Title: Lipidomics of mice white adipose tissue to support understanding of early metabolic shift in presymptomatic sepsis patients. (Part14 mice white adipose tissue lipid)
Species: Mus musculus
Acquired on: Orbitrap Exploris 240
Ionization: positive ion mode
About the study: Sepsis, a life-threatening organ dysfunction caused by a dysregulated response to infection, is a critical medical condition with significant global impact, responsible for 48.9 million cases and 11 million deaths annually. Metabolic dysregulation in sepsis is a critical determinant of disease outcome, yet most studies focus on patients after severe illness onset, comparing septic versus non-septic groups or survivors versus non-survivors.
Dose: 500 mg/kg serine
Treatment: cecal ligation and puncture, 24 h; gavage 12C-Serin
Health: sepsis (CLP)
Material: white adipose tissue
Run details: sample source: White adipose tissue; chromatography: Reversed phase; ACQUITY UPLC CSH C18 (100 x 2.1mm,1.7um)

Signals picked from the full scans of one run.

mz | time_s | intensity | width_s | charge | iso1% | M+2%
674.287 | 205 | 3.0e5 | 3 | 1 | 24 | -
707.593 | 206 | 2.1e5 | 4 | 1 | 51 | -
340.285 | 206 | 4.3e5 | 4 | 2 | 47 | -
679.562 | 206 | 2.5e5 | 4 | 1 | 37 | -
297.082 | 207 | 2.6e6 | 3 | - | - | -
355.070 | 207 | 1.7e6 | 5 | - | - | -
461.151 | 207 | 7.0e5 | 3 | 1 | 35 | 26
356.070 | 207 | 6.6e5 | 4 | - | - | -
298.082 | 207 | 5.3e5 | 3 | - | - | -
499.107 | 207 | 4.4e5 | 3 | 1 | 44 | 31
281.051 | 207 | 4.1e5 | 5 | 1 | 26 | -
506.209 | 207 | 3.7e5 | 3 | 1 | 51 | 44
221.084 | 207 | 2.9e5 | 3 | - | - | -
299.078 | 207 | 2.9e5 | 5 | - | - | -
239.095 | 207 | 2.8e5 | 3 | - | - | -
357.067 | 207 | 2.7e5 | 4 | - | - | -
299.062 | 208 | 1.3e6 | 5 | - | - | -
684.257 | 208 | 9.0e5 | 4 | 1 | 59 | -
633.148 | 208 | 8.8e5 | 2 | 1 | 50 | -
613.169 | 208 | 5.7e5 | 4 | 1 | 28 | -
447.099 | 208 | 3.7e5 | 5 | 1 | 41 | 25
759.566 | 208 | 2.9e5 | 4 | 1 | 49 | -
656.226 | 208 | 2.9e6 | 4 | 1 | 58 | -
431.068 | 208 | 2.7e6 | 3 | 1 | 35 | 21
521.118 | 208 | 2.7e6 | 3 | 1 | 46 | 27
670.242 | 208 | 1.3e6 | 4 | 1 | 60 | -
611.168 | 208 | 9.7e5 | 4 | - | - | -
649.124 | 208 | 8.9e5 | 4 | 1 | 64 | -
429.089 | 208 | 8.8e5 | 4 | 1 | 44 | 22
612.168 | 208 | 7.7e5 | 4 | - | - | -
503.107 | 208 | 5.6e5 | 4 | 1 | 42 | 25
300.061 | 208 | 2.8e5 | 5 | - | - | -
438.379 | 208 | 2.6e5 | 42 | - | - | -
415.037 | 208 | 2.4e5 | 5 | 1 | 35 | -
595.135 | 209 | 2.7e6 | 3 | 1 | 54 | 42
672.219 | 209 | 1.9e6 | 3 | 1 | 58 | 45
635.127 | 209 | 1.8e6 | 3 | 1 | 56 | 39
651.101 | 209 | 1.3e6 | 3 | - | - | -
652.102 | 209 | 9.1e5 | 3 | 1 | 64 | 36
686.233 | 209 | 6.6e5 | 3 | - | - | -
687.235 | 209 | 4.9e5 | 3 | 1 | 67 | 32
523.096 | 209 | 4.8e5 | 3 | 1 | 51 | 31
579.105 | 209 | 3.0e5 | 4 | - | - | -
640.231 | 209 | 2.9e5 | 4 | 1 | 66 | -
563.074 | 209 | 2.7e5 | 3 | 1 | 56 | 37
644.189 | 209 | 2.0e5 | 3 | - | - | -
875.294 | 209 | 2.8e5 | 5 | 1 | 67 | 58
674.287 | 210 | 3.5e5 | 5 | 1 | 35 | -
747.377 | 211 | 2.1e5 | 6 | 1 | 33 | -
512.467 | 211 | 6.4e5 | 4 | 1 | 37 | -
779.212 | 212 | 4.6e5 | 5 | - | - | -
690.140 | 213 | 7.5e5 | 4 | 1 | 70 | 56
558.404 | 213 | 3.0e5 | 3 | 1 | 37 | -
546.407 | 215 | 2.3e6 | 4 | 1 | 36 | -
473.318 | 215 | 1.2e6 | 4 | 1 | 29 | -
584.452 | 215 | 8.8e5 | 3 | 1 | 38 | -
518.375 | 215 | 3.4e5 | 5 | - | - | -
532.391 | 215 | 2.7e5 | 3 | - | - | -
519.379 | 215 | 2.0e5 | 3 | - | - | -
559.074 | 215 | 1.2e6 | 3 | 1 | 53 | 40
503.108 | 215 | 1.1e6 | 4 | 1 | 45 | 27
225.043 | 215 | 5.3e5 | 3 | - | - | -
528.410 | 215 | 2.3e5 | 16 | - | - | -
388.254 | 215 | 2.2e5 | 31 | - | - | -
593.442 | 215 | 2.1e5 | 6 | - | - | -
701.192 | 215 | 2.0e5 | 12 | 3 | 102 | -
202.078 | 216 | 2.6e6 | 3 | 1 | 11 | -
368.425 | 216 | 2.3e6 | 4 | 1 | 26 | -
580.192 | 216 | 2.1e6 | 4 | 1 | 57 | 35
223.064 | 216 | 1.7e6 | 3 | - | - | -
297.082 | 216 | 1.2e6 | 5 | 1 | 18 | 14
300.061 | 216 | 7.0e5 | 4 | - | - | -
281.052 | 216 | 6.3e5 | 5 | - | - | -
301.058 | 216 | 3.9e5 | 5 | - | - | -
543.099 | 216 | 2.7e5 | 4 | - | - | -
214.918 | 216 | 2.3e5 | 28 | - | - | -
544.101 | 216 | 2.2e5 | 4 | - | - | -
609.380 | 216 | 2.0e5 | 6 | - | - | -
564.160 | 217 | 5.0e5 | 5 | 1 | 43 | -
552.160 | 217 | 4.2e5 | 3 | - | - | -
203.086 | 217 | 3.8e5 | 4 | - | - | -
553.161 | 217 | 2.5e5 | 3 | - | - | -
720.539 | 217 | 2.2e5 | 15 | - | - | -
852.230 | 217 | 2.0e5 | 2 | 1 | 79 | -
362.298 | 218 | 2.8e6 | 5 | 2 | 47 | -
478.178 | 218 | 1.5e6 | 4 | 1 | 38 | 25
355.070 | 218 | 1.4e6 | 5 | 1 | 27 | 16
499.107 | 218 | 4.8e5 | 3 | - | - | -
688.161 | 220 | 5.0e5 | 6 | 1 | 64 | 43
562.402 | 221 | 6.0e5 | 4 | 1 | 37 | -
489.313 | 221 | 2.8e5 | 3 | 1 | 33 | -
518.376 | 223 | 2.5e6 | 3 | - | - | -
481.284 | 223 | 1.1e6 | 3 | 1 | 29 | -
546.407 | 223 | 6.8e5 | 3 | 1 | 30 | -
762.180 | 223 | 4.0e5 | 5 | - | - | -
403.240 | 223 | 2.8e5 | 3 | - | - | -
764.181 | 223 | 2.3e5 | 4 | - | - | -
268.978 | 226 | 1.9e6 | 4 | - | - | -
729.225 | 227 | 2.7e6 | 5 | - | - | -
227.451 | 227 | 2.4e6 | 4 | - | - | -
227.022 | 227 | 2.1e6 | 3 | - | - | -
651.146 | 227 | 1.8e6 | 5 | - | - | -
743.239 | 227 | 1.7e6 | 6 | - | - | -
465.129 | 227 | 1.4e6 | 5 | - | - | -
633.151 | 229 | 1.9e6 | 3 | - | - | -
521.118 | 229 | 1.7e6 | 3 | - | - | -
649.123 | 229 | 1.3e6 | 3 | - | - | -
573.426 | 229 | 7.3e5 | 5 | - | - | -
656.226 | 230 | 1.9e6 | 5 | - | - | -
658.226 | 230 | 6.1e5 | 3 | - | - | -
224.128 | 230 | 8.6e5 | 57 | - | - | -
554.176 | 231 | 4.5e5 | 33 | - | - | -
304.300 | 231 | 2.9e5 | 53 | - | - | -
800.581 | 231 | 2.6e5 | 4 | - | - | -
853.232 | 231 | 2.4e5 | 3 | - | - | -
574.430 | 231 | 2.1e5 | 3 | - | - | -
572.422 | 232 | 1.8e6 | 6 | - | - | -
499.334 | 232 | 7.1e5 | 5 | 1 | 37 | -
566.441 | 232 | 2.1e5 | 3 | - | - | -
544.391 | 232 | 3.1e5 | 4 | 1 | 37 | -
612.164 | 232 | 2.7e5 | 5 | - | - | -
354.409 | 233 | 1.7e6 | 5 | 1 | 27 | -
502.498 | 233 | 3.0e5 | 3 | 1 | 36 | -
759.569 | 233 | 2.4e5 | 9 | 3 | 104 | -
438.379 | 234 | 2.6e5 | 48 | - | - | -
556.442 | 234 | 2.1e5 | 12 | - | - | -
669.156 | 234 | 4.7e5 | 3 | 1 | 63 | 53
709.147 | 234 | 2.3e5 | 3 | 1 | 62 | 61
675.676 | 238 | 1.2e6 | 3 | 1 | 47 | 13
360.324 | 238 | 4.8e5 | 4 | 1 | 27 | -
560.423 | 238 | 3.1e5 | 4 | 1 | 51 | -
326.342 | 238 | 3.0e5 | 4 | - | - | -
744.224 | 239 | 5.2e5 | 5 | 1 | 66 | 55
716.193 | 239 | 4.6e5 | 4 | 1 | 55 | 51
432.300 | 240 | 1.2e6 | 5 | 1 | 27 | -
409.310 | 240 | 9.3e5 | 5 | - | - | -
483.407 | 240 | 3.2e5 | 4 | 1 | 49 | -
448.274 | 241 | 3.6e5 | 5 | 1 | 30 | -
583.483 | 241 | 2.1e5 | 4 | - | - | -
836.253 | 242 | 4.3e5 | 3 | 1 | 57 | 50
468.371 | 242 | 2.9e5 | 4 | - | - | -
822.147 | 243 | 1.6e6 | 5 | 1 | 75 | 64
593.158 | 243 | 6.2e5 | 5 | 1 | 56 | 30
780.190 | 243 | 3.4e5 | 3 | 1 | 79 | 56
760.254 | 244 | 1.7e6 | 5 | 1 | 73 | 55
586.439 | 244 | 1.3e6 | 5 | 1 | 35 | 10
513.349 | 244 | 8.3e5 | 3 | 1 | 36 | -
371.240 | 244 | 3.7e5 | 4 | 1 | 25 | -
669.155 | 244 | 2.4e6 | 5 | 1 | 64 | 48
706.192 | 244 | 1.5e6 | 3 | 1 | 43 | 18
746.238 | 244 | 9.5e5 | 5 | 1 | 66 | 52
709.147 | 244 | 8.8e5 | 5 | 1 | 57 | 49
725.121 | 244 | 3.7e5 | 5 | 1 | 65 | 51
439.274 | 244 | 2.5e5 | 5 | 1 | 25 | -
732.222 | 245 | 1.9e6 | 5 | 1 | 74 | 51
538.181 | 246 | 5.0e5 | 6 | 1 | 50 | 34
398.399 | 246 | 4.9e5 | 5 | 1 | 23 | -
598.148 | 246 | 3.2e5 | 3 | - | - | -
908.293 | 246 | 2.4e5 | 5 | 1 | 90 | 67
852.230 | 247 | 1.2e6 | 5 | 1 | 79 | 63
595.137 | 248 | 2.6e6 | 4 | 1 | 54 | 39
505.087 | 248 | 1.2e6 | 5 | 1 | 38 | 27
489.055 | 248 | 4.0e5 | 5 | 1 | 51 | 30
706.211 | 249 | 1.6e6 | 5 | 1 | 34 | 14
758.276 | 249 | 8.4e5 | 5 | - | - | -
685.186 | 249 | 8.3e5 | 4 | 1 | 63 | 46
723.143 | 249 | 8.3e5 | 5 | 1 | 56 | 43
312.326 | 249 | 7.9e5 | 4 | - | - | -
707.169 | 249 | 6.3e5 | 4 | 1 | 59 | -
745.262 | 249 | 6.1e5 | 5 | - | - | -
577.127 | 249 | 5.2e5 | 5 | 1 | 55 | -
760.275 | 249 | 3.3e5 | 5 | - | - | -
716.228 | 249 | 2.7e5 | 5 | - | - | -
471.300 | 249 | 2.4e5 | 3 | - | - | -
797.929 | 249 | 2.4e5 | 7 | - | - | -
684.202 | 249 | 2.0e5 | 8 | - | - | -
445.120 | 250 | 1.0e6 | 5 | 1 | 41 | 27
746.260 | 250 | 5.1e5 | 4 | - | - | -
1006.767 | 250 | 1.1e6 | 5 | 1 | 66 | 23
281.053 | 250 | 2.8e5 | 5 | - | - | -
564.360 | 250 | 2.2e5 | 8 | - | - | -
228.105 | 250 | 2.1e5 | 39 | - | - | -
202.078 | 251 | 2.9e6 | 4 | 1 | 12 | -
371.101 | 251 | 2.2e6 | 5 | 1 | 25 | 16
638.271 | 251 | 1.9e6 | 4 | 1 | 45 | 26
503.107 | 251 | 1.5e6 | 4 | 1 | 46 | 34
299.062 | 251 | 1.2e6 | 5 | 1 | 21 | 14
598.155 | 251 | 5.8e5 | 3 | 1 | 39 | 26
336.260 | 251 | 4.9e5 | 3 | 3 | 96 | -
203.086 | 251 | 4.9e5 | 5 | - | - | -
618.154 | 251 | 4.7e5 | 4 | - | - | -
209.102 | 251 | 4.0e5 | 4 | - | - | -
798.264 | 251 | 3.7e5 | 5 | - | - | -
619.151 | 251 | 3.6e5 | 5 | - | - | -
652.286 | 251 | 3.6e5 | 3 | - | - | -
763.181 | 251 | 3.5e5 | 16 | - | - | -
579.197 | 251 | 3.3e5 | 5 | - | - | -
610.239 | 251 | 2.5e5 | 5 | - | - | -
628.248 | 251 | 2.5e5 | 4 | - | - | -
440.358 | 251 | 2.4e5 | 10 | - | - | -
